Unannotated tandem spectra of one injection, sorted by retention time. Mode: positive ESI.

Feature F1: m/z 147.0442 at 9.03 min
90.963,38
98.970,41
100.990,48
103.953,24
106.962,48
112.982,47
115.971,54
116.939,43
122.993,32
123.044,35
124.953,36
124.977,45
126.966,21
126.988,31
130.049,30
133.984,48
134.943,35
142.984,100

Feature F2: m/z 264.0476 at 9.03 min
135.020,71
137.047,37
145.053,47
151.016,44
184.024,35
185.037,37
205.110,37
208.128,48
221.039,35
226.918,64
227.015,42
242.016,42
244.931,100
245.952,49
246.136,42
248.960,71
249.017,39
262.169,36

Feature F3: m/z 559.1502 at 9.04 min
113.042,14
155.031,18
159.028,100
269.077,14
291.069,25
293.261,21
347.025,19
389.007,17
419.844,17
449.996,18
451.004,17
461.986,22
479.976,15
501.582,15
509.545,14
513.106,15
533.396,15
557.074,15

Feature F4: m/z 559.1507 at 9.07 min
117.113,25
145.897,24
159.027,80
232.049,28
291.067,100
292.066,42
307.019,28
307.095,26
313.048,28
326.078,25
338.964,25
341.366,27
350.881,26
373.013,29
381.995,29
383.972,29
430.970,27
433.033,31

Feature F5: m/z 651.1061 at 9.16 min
269.084,33
292.063,34
317.071,34
327.074,33
328.029,41
343.033,38
345.967,47
362.011,33
445.447,43
460.504,39
467.073,35
494.517,42
506.488,35
523.072,34
558.981,38
628.993,33
649.081,33
651.110,100

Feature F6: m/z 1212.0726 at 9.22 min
57.973,5
102.885,5
159.023,11
161.103,4
233.918,4
270.896,8
287.059,6
288.769,4
289.040,5
291.069,100
292.078,24
293.925,4
294.013,4
309.095,5
310.089,3
848.092,4
858.058,4
901.380,5

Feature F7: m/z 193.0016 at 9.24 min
106.994,39
112.991,39
115.967,46
123.029,100
134.947,34
142.980,40
149.026,34
155.029,39
156.979,65
158.023,66
160.024,34
161.034,34
167.032,69
170.963,39
170.982,42
174.998,34
190.035,42
193.002,79

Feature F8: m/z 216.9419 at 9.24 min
124.032,35
128.001,39
133.050,33
134.937,33
147.031,33
149.026,44
156.983,34
158.018,48
163.021,34
167.041,45
172.026,33
174.989,51
181.024,40
190.032,33
190.967,33
191.943,35
193.003,100
211.016,49

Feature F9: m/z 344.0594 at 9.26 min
111.040,23
137.042,43
150.997,25
167.047,27
202.957,25
213.083,26
236.062,28
243.842,25
245.889,29
250.979,24
257.986,29
268.034,27
293.029,27
310.937,25
311.003,23
325.404,28
333.038,24
344.063,100

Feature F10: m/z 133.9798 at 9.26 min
97.957,81
106.961,52
110.041,41
112.147,62
113.016,61
115.980,44
116.934,51
119.034,46
124.974,100
130.999,61
132.116,46
133.977,67

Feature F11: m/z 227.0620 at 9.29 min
99.000,51
104.971,46
150.006,56
166.965,94
167.035,71
168.996,54
169.032,65
170.042,50
173.974,55
179.004,49
179.047,59
184.970,100
193.003,74
202.001,53
202.040,53
207.984,47
210.937,47
219.036,49

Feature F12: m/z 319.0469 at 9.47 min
114.020,37
147.031,44
173.042,45
176.035,66
190.023,43
194.042,57
198.976,40
201.015,35
212.920,35
241.929,36
258.059,100
260.910,37
264.927,48
266.921,37
281.013,37
281.977,39
301.031,37
305.991,35

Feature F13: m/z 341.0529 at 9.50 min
124.014,76
152.030,75
154.946,75
155.003,94
194.043,78
202.968,95
207.031,87
210.003,78
242.053,78
249.008,75
251.020,92
251.919,81
256.987,71
261.987,78
289.991,84
305.033,83
310.947,100
331.881,81

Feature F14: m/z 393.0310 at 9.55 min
156.980,72
174.992,49
193.033,38
214.004,35
230.048,40
237.071,31
243.901,33
256.057,31
270.955,37
275.005,100
282.051,33
284.266,31
291.065,30
304.019,32
331.240,35
342.098,31
346.940,31
349.010,31

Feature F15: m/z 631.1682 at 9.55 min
198.035,37
241.809,33
284.102,42
319.075,38
327.079,100
328.085,61
328.744,32
369.981,38
373.031,31
379.969,30
413.273,30
452.948,30
508.987,33
514.949,30
550.923,33
573.497,31
584.415,32
598.389,40

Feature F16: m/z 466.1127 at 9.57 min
152.015,27
152.999,32
155.016,43
159.032,27
162.021,37
163.035,29
179.051,36
181.001,46
216.034,40
282.024,52
328.029,27
337.071,83
338.070,47
346.042,49
352.033,31
365.083,32
391.090,41
466.108,100

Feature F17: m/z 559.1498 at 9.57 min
55.910,13
99.043,13
130.051,13
140.004,13
156.975,13
159.027,57
160.028,22
186.004,15
266.081,13
291.071,100
292.080,17
339.067,13
354.953,16
387.984,13
473.948,15
484.486,16
522.530,13
542.008,16

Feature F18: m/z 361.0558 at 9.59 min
136.060,61
142.016,50
152.058,100
184.978,33
212.027,34
217.066,41
220.047,35
233.032,37
240.022,56
251.039,37
263.034,35
268.988,37
281.050,35
284.052,37
312.963,34
313.956,42
337.863,35
361.052,52

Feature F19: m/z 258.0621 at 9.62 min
83.952,54
103.941,63
117.968,52
133.981,55
147.019,62
191.000,56
192.976,70
210.982,74
211.013,100
211.978,53
218.019,59
218.043,58
227.087,53
235.835,52
236.997,52
238.285,55
238.983,55
245.936,63

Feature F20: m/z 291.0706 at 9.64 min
138.060,15
159.027,100
167.034,14
172.028,17
181.032,25
190.037,20
193.036,14
204.998,14
212.914,14
231.032,19
231.053,21
232.934,15
239.016,15
250.941,15
254.015,15
256.028,15
260.916,16
282.004,16

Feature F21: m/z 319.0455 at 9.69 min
76.875,35
81.949,31
129.016,67
138.015,40
156.025,33
186.007,45
194.046,63
204.025,32
207.973,31
212.054,62
222.036,34
240.049,79
258.059,100
258.098,32
275.055,31
276.076,50
278.858,30
286.053,30

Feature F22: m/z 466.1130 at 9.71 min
117.019,43
137.006,39
139.008,47
152.017,40
162.018,67
170.025,49
216.030,54
301.055,38
316.742,42
319.053,55
331.048,41
337.016,38
337.070,100
360.032,47
391.075,43
419.025,38
464.098,47
466.110,97

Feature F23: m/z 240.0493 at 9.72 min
126.013,83
136.021,97
156.983,83
158.016,86
166.021,84
167.011,84
167.034,86
167.999,84
168.035,83
170.995,84
181.036,92
184.978,80
185.013,83
202.996,86
205.001,100
215.049,84
216.013,84
218.007,94

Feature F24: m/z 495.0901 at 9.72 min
138.044,46
148.057,81
162.010,42
188.027,44
212.049,63
226.075,45
240.039,55
254.031,44
256.019,46
291.059,46
304.063,100
326.042,45
343.051,47
344.050,50
344.939,46
360.028,49
378.027,59
378.056,45

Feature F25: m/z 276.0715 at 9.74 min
102.054,25
116.934,24
134.940,35
145.066,25
146.035,100
163.061,96
190.029,27
198.928,49
198.960,27
212.013,25
216.943,25
219.048,25
234.943,38
236.988,28
240.830,26
246.001,32
253.002,34
266.954,27

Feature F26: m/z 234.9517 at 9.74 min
140.970,36
154.978,36
155.008,41
158.023,38
158.932,44
160.014,35
169.024,38
179.997,44
182.974,44
191.002,36
198.924,61
214.979,41
216.938,48
216.993,35
219.013,44
219.911,37
227.027,49
234.950,100

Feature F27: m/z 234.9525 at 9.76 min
126.981,38
131.006,31
132.901,30
133.053,31
143.994,33
152.948,31
167.999,28
192.934,26
194.902,36
194.951,39
198.013,28
198.930,51
199.007,25
213.027,25
216.938,78
218.007,30
218.040,39
234.951,100

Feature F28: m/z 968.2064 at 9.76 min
152.055,25
222.042,33
259.079,34
305.109,25
327.081,100
343.037,27
426.154,26
518.083,36
647.139,59
648.154,59
649.134,48
650.144,51
664.118,53
665.118,32
666.119,41
668.129,28
921.974,33
924.360,25

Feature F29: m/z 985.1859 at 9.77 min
54.980,45
291.069,44
315.943,42
327.082,43
340.764,41
343.058,56
345.059,39
507.058,73
549.529,41
664.110,100
665.137,41
666.121,44
667.598,45
668.101,48
668.471,39
681.103,72
922.019,43
976.045,41

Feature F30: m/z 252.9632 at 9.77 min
125.988,12
149.821,13
151.014,13
156.975,14
167.032,13
172.023,15
181.028,15
190.037,15
191.825,12
198.934,40
201.018,13
213.998,13
214.909,14
216.941,49
234.950,100
235.945,17
243.004,12
249.934,13

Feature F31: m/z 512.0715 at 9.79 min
130.048,33
148.058,56
216.036,33
258.061,49
263.037,39
272.049,33
277.066,32
304.057,42
305.109,46
311.003,32
322.078,50
335.000,38
352.973,32
354.028,34
409.317,32
419.999,38
430.062,32
512.064,100

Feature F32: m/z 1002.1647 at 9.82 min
152.051,30
280.011,25
359.020,26
360.029,54
378.008,26
378.038,36
382.037,23
403.103,25
507.076,30
508.065,25
524.049,41
531.033,26
681.095,100
682.089,37
684.056,27
685.081,34
759.521,27
801.031,26

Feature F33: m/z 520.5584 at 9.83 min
159.027,55
186.009,61
253.050,64
277.074,60
342.013,58
360.027,100
364.056,74
378.027,58
379.974,58
389.014,63
406.013,67
406.064,68
406.983,57
440.859,57
450.042,57
474.897,62
489.476,64
520.562,98

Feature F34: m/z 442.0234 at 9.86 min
132.048,24
152.061,24
194.042,24
197.054,24
212.004,24
215.996,23
223.003,33
256.016,28
256.047,32
270.014,23
333.008,24
334.011,23
346.031,65
359.996,24
361.048,23
406.007,100
406.996,38
424.001,65

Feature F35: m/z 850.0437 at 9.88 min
307.102,36
332.058,61
344.059,60
493.730,46
539.534,36
540.560,38
566.206,44
691.605,37
692.579,82
693.099,40
694.581,50
702.058,38
730.082,37
747.480,42
783.513,45
807.997,89
847.988,46
850.038,100

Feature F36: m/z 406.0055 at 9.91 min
124.011,21
140.004,20
167.999,27
193.996,17
204.020,21
229.027,20
298.032,29
322.004,18
324.070,19
342.019,18
346.014,17
348.931,21
355.953,18
360.024,100
362.022,21
378.035,54
380.054,19
392.942,20

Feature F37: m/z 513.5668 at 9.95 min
137.048,44
148.064,52
194.045,52
212.052,50
253.027,56
256.022,46
258.036,47
285.007,52
286.067,47
322.077,100
375.062,55
378.992,46
381.013,47
420.003,76
441.506,45
457.530,49
511.669,50
513.561,46

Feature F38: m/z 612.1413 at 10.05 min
142.030,48
159.027,61
174.042,40
291.068,37
305.102,39
318.858,49
344.055,100
345.050,43
433.380,51
446.871,39
492.803,47
513.614,40
520.551,82
526.949,41
548.509,37
559.009,40
594.102,44
608.486,53

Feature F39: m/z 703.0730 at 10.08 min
258.059,35
272.092,39
277.985,38
314.104,43
386.043,100
396.010,35
415.945,34
451.037,43
512.474,41
560.951,34
564.508,38
569.503,36
593.961,34
597.354,38
606.187,46
629.865,38
639.870,38
700.069,40

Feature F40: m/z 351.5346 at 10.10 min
130.051,87
138.053,83
145.017,61
159.030,70
221.012,61
221.915,61
258.008,65
258.059,100
262.986,65
263.057,62
277.962,65
309.025,65
310.036,65
324.096,82
325.874,64
328.009,65
329.260,69
334.902,66

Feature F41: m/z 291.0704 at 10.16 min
131.950,12
152.958,16
159.027,100
160.021,13
161.035,14
215.881,12
218.957,12
222.238,15
231.014,13
232.022,13
234.959,14
257.912,12
260.977,12
270.890,13
272.023,13
274.993,13
284.927,12
291.070,61

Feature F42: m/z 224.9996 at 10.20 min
118.012,70
123.024,69
130.051,73
140.996,73
148.948,90
153.019,76
160.042,83
169.019,72
171.968,89
173.961,85
174.037,77
181.013,86
184.968,76
185.048,100
190.922,76
208.938,82
209.038,76
212.955,85

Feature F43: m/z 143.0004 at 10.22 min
46.069,18
88.936,25
97.972,17
106.960,19
110.013,24
110.973,15
112.968,19
115.963,19
120.002,7
124.976,16
130.020,19
131.010,20
133.979,100
134.062,16
134.943,17
140.004,12
140.956,18
141.027,15

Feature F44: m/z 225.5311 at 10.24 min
98.961,77
115.006,69
122.031,70
135.033,58
138.961,49
139.998,55
146.986,64
156.015,54
165.036,55
166.965,80
175.005,58
182.041,57
188.950,56
190.946,52
198.139,56
199.965,64
205.058,54
207.990,100

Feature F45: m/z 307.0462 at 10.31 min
104.985,84
116.025,66
144.015,72
173.128,62
186.009,68
190.025,66
200.933,65
207.835,66
218.968,63
234.953,72
235.021,62
239.933,100
253.964,63
264.941,73
266.941,78
273.942,66
276.998,86
305.206,86

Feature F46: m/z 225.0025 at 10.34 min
102.062,43
134.938,44
144.020,47
158.028,42
160.896,41
161.007,59
166.954,49
169.027,52
179.990,41
180.960,58
181.897,48
184.032,41
184.969,100
190.028,52
197.040,49
206.956,44
207.983,62
208.952,43

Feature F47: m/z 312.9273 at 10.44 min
103.041,37
136.061,36
174.893,34
183.200,35
227.909,32
233.043,40
238.954,41
253.113,34
253.946,38
258.896,50
264.969,36
267.920,42
276.908,81
278.931,42
294.919,100
295.921,47
296.927,35
312.928,39

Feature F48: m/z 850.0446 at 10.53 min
269.082,35
291.060,47
389.136,33
460.982,21
657.240,26
675.983,38
700.500,23
700.790,19
704.759,23
734.668,36
759.735,26
761.990,32
772.211,37
802.011,24
808.015,100
809.394,21
809.993,20
850.053,26

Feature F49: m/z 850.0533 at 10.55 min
375.024,31
457.913,29
576.955,35
601.858,47
675.983,19
678.519,24
684.249,39
687.327,41
705.863,29
706.285,38
750.680,27
787.816,31
808.008,100
808.065,42
808.952,20
809.037,36
809.993,30
850.047,94

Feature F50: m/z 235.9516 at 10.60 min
50.011,82
143.003,90
144.008,100
146.058,92
152.958,75
152.995,98
173.930,88
174.975,73
191.949,78
195.019,97
195.931,75
197.018,88
198.932,80
211.030,90
212.952,90
215.951,87
218.945,78
220.968,77

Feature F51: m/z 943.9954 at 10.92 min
291.058,8
316.134,7
329.025,7
395.010,5
486.572,6
677.675,7
707.432,7
788.798,11
804.457,12
811.709,8
822.930,8
854.207,14
873.105,7
883.666,5
899.090,11
906.636,8
926.314,6
943.995,100

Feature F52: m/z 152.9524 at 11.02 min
86.972,39
108.043,37
109.027,24
109.949,36
110.975,43
113.058,27
116.926,66
117.064,57
117.943,38
121.992,16
128.021,40
133.974,20
134.943,100
134.982,32
142.009,52
142.986,40
146.994,34
152.950,32

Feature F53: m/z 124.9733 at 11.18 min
52.157,100
106.963,44
107.496,93
108.579,40
115.963,72
117.574,23

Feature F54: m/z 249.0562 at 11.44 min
98.978,36
116.016,48
138.016,33
160.015,44
187.923,41
191.861,40
194.909,36
200.933,36
203.049,100
205.044,37
207.996,33
209.107,36
216.958,35
232.969,36
234.957,40
236.960,42
238.913,36
249.059,60

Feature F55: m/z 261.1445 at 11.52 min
97.954,47
130.054,43
133.984,39
142.982,38
148.058,34
157.013,45
172.963,41
173.972,50
216.908,71
216.975,47
219.104,43
222.947,44
226.898,34
226.921,45
233.986,56
234.954,65
244.938,100
261.144,67

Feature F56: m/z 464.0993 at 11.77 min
130.052,44
139.003,35
153.017,32
180.986,33
224.899,33
235.897,37
252.076,32
253.984,35
295.837,43
329.896,44
335.059,100
337.078,33
345.904,40
378.885,36
380.927,37
400.834,34
429.853,33
446.854,74

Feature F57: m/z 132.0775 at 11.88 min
45.991,31
88.983,30
106.963,19
113.963,17
115.967,9
121.992,25
124.974,50
132.079,100

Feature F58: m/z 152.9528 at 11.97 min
100.954,37
110.013,33
111.149,26
116.933,43
118.047,14
121.996,23
128.023,22
131.019,35
131.997,27
133.000,30
134.943,100
136.035,42
136.063,36
147.018,21
152.955,56

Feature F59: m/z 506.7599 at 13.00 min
101.114,55
102.052,46
120.080,85
129.102,100
136.064,77
171.122,47
183.143,52
201.086,72
262.112,75
308.117,47
430.842,53
438.474,49
446.967,53
461.229,49
469.245,47
472.248,60
477.974,60
487.243,46

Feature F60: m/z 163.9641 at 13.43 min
97.958,41
101.974,22
103.057,30
106.963,57
107.047,24
115.967,47
119.051,37
120.081,92
124.045,28
124.968,39
125.988,41
133.981,100
134.975,44
142.984,76
143.999,32
148.030,31
152.992,28
158.126,31

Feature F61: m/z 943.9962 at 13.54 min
73.106,26
129.106,29
183.113,27
209.104,29
295.177,33
387.150,32
533.923,35
568.275,33
623.384,26
844.437,27
853.120,26
863.168,26
879.120,27
884.961,30
895.712,24
901.165,25
903.118,27
943.987,100

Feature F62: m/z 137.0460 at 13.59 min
73.016,13
97.964,35
116.930,39
124.968,46
134.903,35
134.940,88
137.047,100

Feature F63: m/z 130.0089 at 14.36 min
88.006,100
108.973,53
116.930,91
127.017,92

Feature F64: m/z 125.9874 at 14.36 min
89.028,6
107.956,51
110.977,100
115.967,50
124.059,25

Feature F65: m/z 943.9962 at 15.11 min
156.082,11
157.095,16
328.957,7
505.276,21
590.637,8
701.606,6
780.205,13
799.057,13
802.749,13
803.673,15
812.406,16
838.122,9
894.160,6
925.207,9
928.530,6
940.990,12
941.066,10
943.989,100

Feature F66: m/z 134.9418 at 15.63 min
88.951,41
106.964,99
115.970,42
116.933,36
124.972,100
132.984,16
134.939,38

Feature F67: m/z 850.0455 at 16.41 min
266.149,33
504.758,32
525.799,30
538.750,43
550.280,48
582.826,37
669.351,32
687.317,38
740.143,35
740.198,32
786.701,31
792.097,37
799.659,32
801.054,48
808.006,100
809.014,83
850.036,98
850.058,42

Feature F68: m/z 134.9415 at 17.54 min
106.965,38
106.990,32
112.035,43
115.970,43
116.928,32
124.974,62
125.057,9
126.000,28
134.940,100

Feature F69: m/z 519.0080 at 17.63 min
339.986,39
347.663,41
348.367,39
362.841,39
397.913,39
423.519,40
426.823,47
446.850,49
449.173,42
480.473,49
498.490,93
499.004,44
500.495,41
500.794,42
507.484,100
508.015,45
510.008,77
519.009,81

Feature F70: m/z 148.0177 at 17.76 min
57.079,36
95.881,43
106.952,50
116.946,21
130.008,100
133.979,36
135.100,47

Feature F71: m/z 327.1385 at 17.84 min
194.913,95
214.050,62
232.995,62
236.933,75
259.969,95
261.871,90
263.899,67
274.907,77
278.917,72
280.917,55
285.269,57
289.172,90
289.916,100
296.932,98
304.095,80
304.293,83
312.928,85
314.890,78

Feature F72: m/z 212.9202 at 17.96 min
97.962,41
104.052,37
106.964,79
115.966,66
124.971,61
133.979,100
134.945,43
142.018,39
142.982,41
155.958,40
158.989,33
163.966,77
181.058,66
182.938,42
190.064,64
192.062,37
193.954,43
200.947,66

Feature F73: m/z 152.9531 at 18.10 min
110.070,45
110.975,21
116.933,30
116.978,35
121.036,26
125.988,46
128.985,42
134.944,69
150.975,15
151.126,27
152.953,100

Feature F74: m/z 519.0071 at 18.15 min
227.957,26
237.034,29
423.461,30
426.174,38
431.941,29
448.853,33
463.817,31
467.847,28
473.312,30
474.169,28
476.805,33
477.887,30
480.472,28
489.502,42
498.498,100
498.993,53
503.806,33
507.509,67

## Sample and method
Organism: Mus musculus
Acquired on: maXis
This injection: material: brain
Title: Autism MIA mouse model 20140808
